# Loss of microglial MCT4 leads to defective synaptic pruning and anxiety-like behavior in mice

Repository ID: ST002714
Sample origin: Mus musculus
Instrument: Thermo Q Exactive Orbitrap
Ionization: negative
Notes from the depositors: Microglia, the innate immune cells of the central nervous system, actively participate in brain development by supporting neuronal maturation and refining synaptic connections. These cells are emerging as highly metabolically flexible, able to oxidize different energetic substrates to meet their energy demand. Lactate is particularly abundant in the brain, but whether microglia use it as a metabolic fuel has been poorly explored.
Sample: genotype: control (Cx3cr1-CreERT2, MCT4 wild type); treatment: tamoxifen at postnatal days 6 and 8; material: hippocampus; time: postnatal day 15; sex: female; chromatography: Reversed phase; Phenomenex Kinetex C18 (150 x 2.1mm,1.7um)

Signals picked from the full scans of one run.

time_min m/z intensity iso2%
0.55 387.009 5.5e4 -
0.55 178.972 5.1e4 -
0.55 230.990 5.1e4 -
0.55 85.028 4.6e4 -
0.55 197.894 4.5e4 -
0.55 459.031 4.2e4 -
0.55 333.028 3.8e4 -
0.55 709.120 3.1e4 -
0.55 398.025 3.0e4 -
0.55 261.038 2.5e4 -
0.55 192.512 2.4e4 -
0.55 517.037 2.0e4 -
0.55 306.040 2.0e4 -
0.56 793.063 1.0e5 -
0.56 671.075 8.1e4 -
0.56 558.004 8.1e4 -
0.56 138.979 8.0e4 -
0.56 196.950 7.7e4 -
0.56 288.083 5.8e4 -
0.56 564.975 5.6e4 -
0.56 662.952 5.4e4 -
0.56 198.917 4.6e4 -
0.56 257.006 4.3e4 -
0.56 466.998 4.3e4 -
0.56 363.034 3.7e4 -
0.56 282.084 3.6e4 -
0.56 219.061 3.0e4 -
0.56 213.016 2.4e4 -
0.56 710.097 7.5e4 -
0.56 371.015 6.8e4 -
0.56 233.077 6.4e4 -
0.56 199.001 5.6e4 -
0.56 363.981 5.2e4 -
0.56 341.999 4.9e4 -
0.56 376.064 2.4e4 -
0.57 241.011 9.8e4 -
0.57 224.924 8.4e4 -
0.57 290.088 8.0e4 -
0.57 251.989 7.9e4 -
0.57 253.049 7.8e4 -
0.57 111.007 7.2e4 -
0.57 187.000 7.1e4 -
0.57 258.038 7.1e4 -
0.57 248.968 7.0e4 -
0.57 193.034 5.7e4 -
0.57 315.081 5.3e4 -
0.57 379.946 5.2e4 -
0.57 397.040 4.8e4 -
0.57 231.098 4.8e4 -
0.57 178.939 4.7e4 -
0.57 331.046 4.6e4 -
0.57 80.962 4.4e4 -
0.57 373.101 4.4e4 -
0.57 260.088 4.3e4 -
0.57 261.986 4.1e4 -
0.57 656.145 3.9e4 -
0.57 487.099 3.7e4 -
0.57 337.082 3.4e4 -
0.57 265.067 3.4e4 -
0.57 156.924 3.3e4 -
0.57 142.050 3.0e4 -
0.57 317.946 2.4e4 -
0.58 189.051 8.9e4 -
0.58 320.055 8.5e4 -
0.58 219.969 8.4e4 -
0.58 279.566 8.3e4 -
0.58 475.989 8.0e4 -
0.58 238.939 7.9e4 -
0.58 203.066 7.7e4 -
0.58 287.052 7.7e4 -
0.58 530.105 7.5e4 -
0.58 321.087 7.4e4 -
0.58 344.075 7.1e4 -
0.58 433.941 6.8e4 -
0.58 165.836 6.4e4 -
0.58 112.953 6.3e4 -
0.58 126.986 6.2e4 -
0.58 315.096 6.1e4 -
0.58 105.018 6.0e4 -
0.58 163.839 5.9e4 -
0.58 263.070 5.8e4 -
0.58 726.059 5.1e4 -
0.58 560.140 5.1e4 -
0.58 301.065 5.0e4 -
0.58 226.995 4.9e4 -
0.58 684.012 4.8e4 -
0.58 223.926 4.6e4 -
0.58 171.040 4.3e4 -
0.58 245.970 4.1e4 -
0.58 208.985 4.1e4 -
0.58 628.082 4.0e4 -
0.58 206.001 4.0e4 -
0.58 138.889 3.8e4 -
0.58 222.968 3.7e4 -
0.58 154.974 3.6e4 -
0.58 205.035 3.4e4 -
0.58 225.922 3.3e4 -
0.58 523.075 3.3e4 -
0.58 547.120 3.3e4 -
0.58 150.888 3.2e4 -
0.58 186.045 3.2e4 -
0.58 290.099 3.1e4 -
0.58 99.924 2.6e4 -
0.58 221.966 2.5e4 -
0.58 219.977 9.7e4 -
0.58 421.055 9.6e4 -
0.58 378.012 8.0e4 -
0.58 502.030 7.2e4 -
0.58 116.034 6.5e4 -
0.58 587.119 6.2e4 -
0.58 470.130 5.0e4 -
0.58 379.007 4.4e4 -
0.58 217.082 3.5e4 -
0.58 177.984 2.7e4 -
0.58 545.072 2.7e4 -
0.58 162.841 2.4e4 -
0.58 240.937 2.4e4 -
0.58 270.073 2.0e4 -
0.59 220.032 1.0e5 -
0.59 122.984 8.0e4 -
0.59 189.039 7.6e4 -
0.59 542.008 7.5e4 -
0.59 479.092 6.9e4 -
0.59 152.533 5.3e4 -
0.59 78.955 4.8e4 -
0.59 110.974 3.3e4 -
0.59 456.115 2.8e4 -
0.59 94.924 2.6e4 -
0.59 350.109 2.1e4 -
0.59 303.013 2.0e4 -
0.59 489.142 7.3e4 -
0.59 529.121 6.3e4 -
0.59 142.015 5.8e4 -
0.59 199.037 5.8e4 -
0.59 134.045 5.7e4 -
0.59 613.160 5.6e4 -
0.59 426.035 5.0e4 -
0.59 92.926 4.2e4 -
0.59 133.990 4.0e4 -
0.59 627.098 3.7e4 -
0.59 288.120 3.4e4 -
0.59 585.051 2.7e4 -
0.59 361.996 2.3e4 -
0.59 192.958 2.3e4 -
0.59 469.077 2.2e4 -
0.59 359.054 1.7e4 -
0.59 400.989 1.7e4 -
0.60 126.904 4.8e4 -
0.61 328.058 8.7e4 -
0.61 239.937 3.3e4 -
0.61 286.060 2.4e4 -
0.61 199.967 2.3e4 -
0.61 295.031 1.5e4 -
0.61 325.012 1.3e4 -
0.62 154.927 7.8e4 -
0.62 197.969 6.5e4 -
0.62 259.970 6.5e4 -
0.62 137.034 4.9e4 -
0.62 249.966 4.0e4 -
0.62 170.892 3.5e4 -
0.62 233.955 2.4e4 -
0.62 285.926 2.3e4 -
0.62 150.947 2.2e4 -
0.62 217.988 2.2e4 -
0.62 356.029 1.8e4 -
0.62 198.917 1.7e4 -
0.62 244.059 7.8e4 -
0.62 194.937 7.0e4 -
0.62 202.002 6.1e4 -
0.62 236.971 5.1e4 -
0.62 99.005 5.0e4 -
0.62 100.984 4.7e4 -
0.62 118.950 4.2e4 -
0.62 193.962 4.2e4 -
0.62 154.011 3.7e4 -
0.62 369.021 3.5e4 -
0.62 254.958 3.5e4 -
0.62 331.071 3.3e4 -
0.62 201.025 2.7e4 -
0.62 95.979 2.7e4 -
0.62 237.980 2.1e4 -
0.62 189.863 1.9e4 -
0.62 158.892 1.7e4 -
0.63 115.039 7.9e4 -
0.63 91.029 5.8e4 -
0.63 143.070 2.1e4 -
0.64 307.073 1.0e5 -
0.64 155.045 6.9e4 -
0.64 177.039 6.5e4 -
0.64 266.088 5.5e4 -
0.64 384.036 3.1e4 -
0.64 113.034 9.2e4 -
0.64 128.006 8.6e4 -
0.64 640.070 8.3e4 -
0.64 254.088 8.1e4 -
0.64 471.070 8.0e4 -
0.64 284.098 7.7e4 -
0.64 72.007 7.4e4 -
0.64 272.999 6.8e4 -
0.64 250.020 6.7e4 -
0.64 346.074 5.2e4 -
0.64 159.029 4.8e4 -
0.64 359.119 4.8e4 -
0.64 307.114 4.3e4 -
0.64 254.033 3.1e4 -
0.64 73.039 1.9e4 -
0.65 108.011 7.9e4 -
0.65 121.990 6.8e4 -
0.65 506.124 6.6e4 -
0.65 402.164 6.0e4 -
0.65 376.032 5.6e4 -
0.65 122.974 4.6e4 -
0.65 281.996 3.7e4 -
0.65 291.131 3.5e4 -
0.65 101.070 3.2e4 -
0.65 93.971 3.2e4 -
0.65 280.103 2.5e4 -
0.65 302.101 8.3e4 -
0.65 87.044 7.6e4 -
0.65 299.103 4.0e4 -
0.65 112.984 3.8e4 -
0.66 146.081 8.4e4 -
0.66 466.123 6.4e4 -
0.66 220.118 5.7e4 -
0.66 134.016 5.5e4 -
0.66 306.086 3.9e4 -
0.66 318.095 3.3e4 -
0.66 767.244 9.3e4 -
0.66 898.314 7.8e4 -
0.66 291.167 5.5e4 -
0.66 97.027 2.7e4 -
0.67 100.998 1.0e5 -
0.67 407.200 8.6e4 -
0.67 387.164 7.0e4 -
0.67 89.036 6.8e4 -
0.67 201.112 6.4e4 -
0.67 107.024 5.8e4 -
0.67 609.137 4.1e4 -
0.67 527.165 3.8e4 -
0.67 288.051 3.7e4 -
0.67 99.990 3.0e4 -
0.67 472.178 2.9e4 -
0.67 96.008 2.8e4 -
0.67 185.081 2.3e4 -
0.67 385.146 2.3e4 -
0.67 313.128 2.2e4 -
0.67 100.002 2.2e4 -
0.67 533.142 2.1e4 -
0.67 274.035 1.8e4 -
0.67 98.034 1.7e4 -
0.67 207.105 1.7e4 -
0.67 353.044 1.5e4 -
0.67 484.123 9.8e4 -
0.67 165.039 8.7e4 -
0.67 137.034 7.4e4 -
0.67 359.108 5.4e4 -
0.67 149.044 5.0e4 -
0.67 424.093 5.0e4 -
0.67 418.038 4.7e4 -
0.67 209.066 4.2e4 -
0.67 212.064 3.9e4 -
0.67 430.147 3.4e4 -
0.67 136.050 2.9e4 -
0.67 97.003 2.9e4 -
0.67 341.108 2.5e4 -
0.67 205.921 2.1e4 -
0.67 84.027 2.1e4 -
0.67 171.076 1.8e4 -
0.67 402.150 1.8e4 -
0.67 73.015 1.7e4 -
0.67 214.014 1.4e4 -
0.67 246.003 1.4e4 -
0.68 293.024 5.8e4 -
0.68 298.113 5.8e4 -
0.68 299.078 4.4e4 -
0.68 222.097 4.4e4 -
0.68 228.030 4.3e4 -
0.68 345.097 3.0e4 -
0.68 131.034 2.8e4 -
0.68 164.894 2.4e4 -
0.68 239.985 2.1e4 -
0.69 83.012 9.1e4 -
0.69 124.986 9.8e4 -
0.69 334.045 7.6e4 -
0.69 319.078 7.0e4 -
0.69 175.024 6.9e4 -
0.69 298.023 5.9e4 -
0.69 168.077 4.5e4 -
0.69 401.057 4.0e4 -
0.69 84.016 1.8e4 -
0.70 337.089 1.0e5 -
0.70 128.070 9.7e4 -
0.70 208.985 9.3e4 -
0.70 314.028 8.9e4 -
0.70 254.015 8.4e4 -
0.70 365.050 8.2e4 -
0.70 101.059 7.1e4 -
0.70 136.027 7.0e4 -
0.70 523.157 6.8e4 -
0.70 341.039 5.1e4 -
0.70 72.016 4.6e4 -
0.70 157.086 4.5e4 -
0.70 338.073 4.3e4 -
0.70 171.101 4.3e4 -
0.70 187.108 4.2e4 -
0.70 272.934 4.2e4 -
0.70 320.005 4.1e4 -
0.70 326.060 3.6e4 -
0.70 279.039 3.0e4 -
0.70 68.997 2.9e4 -
0.70 210.982 2.9e4 -
0.70 346.089 2.3e4 -
0.70 100.039 2.2e4 -
0.70 253.092 1.9e4 -
0.70 228.966 1.8e4 -
0.70 303.012 1.7e4 -
0.70 423.058 1.6e4 -
0.70 96.992 1.5e4 -
0.70 539.066 1.5e4 -
0.70 201.025 1.4e4 -
0.70 96.971 1.4e4 -
0.70 405.048 1.3e4 -
0.70 426.021 1.2e4 -
0.71 241.011 9.3e4 -
0.71 134.046 5.5e4 -
0.71 130.943 3.5e4 -
0.71 241.059 2.4e4 -
0.71 135.893 2.1e4 -
0.71 181.965 1.9e4 -
0.71 188.020 1.8e4 -
0.71 158.892 1.5e4 -
0.71 255.232 1.1e4 -
0.71 94.028 1.1e4 -
0.71 93.000 1.0e4 -
0.71 186.019 7.4e4 -
0.71 136.890 7.3e4 -
0.71 243.966 5.6e4 -
0.71 194.945 4.3e4 -
0.71 237.988 3.8e4 -
0.71 197.974 3.8e4 -
0.71 95.979 3.2e4 -
0.71 354.061 2.9e4 -
0.71 287.008 2.4e4 -
0.71 196.894 2.3e4 -
0.71 221.957 2.1e4 -
0.71 201.019 1.8e4 -
0.71 299.098 1.7e4 -
0.71 182.058 1.7e4 -
0.71 96.965 1.7e4 -
0.71 244.059 1.7e4 -
0.71 138.979 1.5e4 -
0.71 220.959 1.5e4 -
0.71 293.042 1.2e4 -
0.71 255.987 1.2e4 -
0.72 152.926 5.3e4 -
0.72 115.919 2.8e4 -
0.72 168.948 2.5e4 -
0.72 176.935 2.3e4 -
0.72 96.976 1.9e4 -
0.72 202.002 1.5e4 -
0.73 160.976 7.7e4 -
0.73 146.996 6.1e4 -
0.73 118.965 4.3e4 -
0.73 270.003 3.8e4 -
0.73 189.007 3.6e4 -
0.73 193.962 3.4e4 -
0.73 76.968 3.2e4 -
0.73 194.937 2.8e4 -
0.73 192.964 2.1e4 -
0.73 91.930 2.0e4 -
0.73 259.970 1.7e4 -
0.73 271.998 1.6e4 -
0.73 236.004 1.5e4 -
0.73 227.992 1.4e4 -
0.74 194.990 1.0e5 -
0.74 157.012 7.8e4 -
0.74 115.000 7.6e4 -
0.74 71.010 7.4e4 -
0.74 118.950 7.3e4 -
0.74 156.942 6.7e4 -
0.74 163.999 5.9e4 -
0.74 200.954 5.6e4 -
0.74 192.036 5.3e4 -
0.74 108.995 5.1e4 -
0.74 176.043 4.7e4 -
0.74 136.961 4.7e4 -
0.74 255.012 4.2e4 -
0.74 234.982 3.9e4 -
0.74 161.993 3.7e4 -
0.74 154.011 3.5e4 -
0.74 369.021 3.0e4 -
0.74 207.989 2.7e4 -
0.74 151.000 2.2e4 -
0.74 177.967 2.0e4 -
0.74 218.006 2.0e4 -
0.74 178.014 2.0e4 -
0.74 196.022 1.8e4 -
0.74 201.037 1.5e4 -
0.74 266.004 1.2e4 -
0.74 166.956 9.6e4 -
